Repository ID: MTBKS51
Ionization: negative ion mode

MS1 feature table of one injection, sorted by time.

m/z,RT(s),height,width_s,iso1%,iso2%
136.889,577,1.0e1,9,-,-
178.976,577,9.1e0,8,-,-
122.889,577,8.1e0,4,-,-
112.983,577,6.1e0,4,-,-
102.947,577,3.4e1,8,-,-
125.872,577,2.8e1,13,-,-
127.869,577,1.9e1,8,-,-
168.837,578,6.1e0,4,-,-
135.901,578,6.1e0,3,-,-
118.017,578,3.0e0,4,-,-
162.978,579,1.3e1,6,-,-
187.859,580,1.1e1,4,-,-
101.931,580,7.1e0,5,-,-
103.918,581,1.7e1,10,-,-
218.867,581,9.1e0,6,-,-
174.878,581,1.3e1,6,-,-
183.017,581,1.1e1,6,-,-
118.928,581,1.1e1,8,-,-
125.930,582,2.2e1,9,-,-
199.856,582,1.3e1,5,-,-
287.781,582,5.1e0,5,-,-
137.006,583,2.9e1,8,-,-
206.972,583,1.7e1,6,-,-
160.847,583,9.7e0,7,-,-
112.983,584,9.1e0,4,-,-
127.870,585,2.0e1,5,-,-
173.869,585,2.0e1,6,-,-
113.932,585,5.1e0,6,-,-
118.997,585,1.0e1,2,-,-
174.869,586,1.4e1,5,-,-
272.791,586,1.0e1,5,-,-
429.797,586,4.1e0,3,-,-
206.974,587,1.9e1,4,-,-
146.933,587,1.5e1,10,-,-
102.948,587,2.8e1,21,-,-
217.858,587,1.3e1,4,-,-
190.924,587,8.1e0,4,-,-
100.932,588,3.6e1,30,-,-
145.930,588,1.4e1,4,-,-
144.925,588,1.3e1,6,-,-
